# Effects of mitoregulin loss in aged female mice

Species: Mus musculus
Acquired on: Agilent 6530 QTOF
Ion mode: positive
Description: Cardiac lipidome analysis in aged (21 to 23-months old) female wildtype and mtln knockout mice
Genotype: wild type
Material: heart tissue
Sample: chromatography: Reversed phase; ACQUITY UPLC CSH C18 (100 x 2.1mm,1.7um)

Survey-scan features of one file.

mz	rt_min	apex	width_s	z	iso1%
261.130	3.79	2.4e3	30	-	-
569.351	3.79	2.0e3	15	-	-
806.647	3.80	2.7e3	4	1	52
395.362	3.80	2.7e3	6	-	-
620.083	3.80	1.9e3	90	3	82
563.365	3.80	1.8e3	26	-	-
593.379	3.80	1.7e3	16	-	-
351.247	3.80	1.7e3	19	-	-
399.393	3.81	4.7e3	7	-	-
547.367	3.81	3.9e3	32	-	-
381.254	3.81	2.0e3	4	-	-
541.359	3.81	1.6e3	10	-	-
455.458	3.83	1.4e4	7	1	32
212.200	3.83	5.0e3	7	-	-
588.044	3.83	3.2e3	41	-	-
729.648	3.83	2.9e3	6	1	53
317.145	3.83	2.5e3	9	-	-
770.486	3.83	2.1e3	9	-	-
563.551	3.83	2.0e3	4	-	-
303.129	3.83	1.7e3	9	-	-
338.332	3.83	1.7e3	7	-	-
336.326	3.84	2.2e4	8	-	-
700.408	3.84	7.1e3	7	1	49
392.295	3.84	5.7e3	6	-	-
356.351	3.84	5.6e3	41	-	-
476.571	3.84	3.2e3	37	-	-
525.690	3.84	2.6e3	31	-	-
225.208	3.84	2.1e3	11	-	-
370.354	3.84	1.9e3	6	-	-
541.042	3.84	1.8e3	12	-	-
634.758	3.85	7.3e3	85	3	65
360.345	3.85	3.2e3	6	-	-
805.972	3.85	2.5e3	7	2	95
537.651	3.85	1.7e3	6	3	93
228.196	3.86	6.4e3	10	1	19
263.180	3.86	3.1e3	5	-	-
427.424	3.86	2.2e3	8	-	-
133.076	3.86	1.7e3	4	-	-
384.345	3.87	1.6e3	20	-	-
683.543	3.89	1.6e4	4	1	43
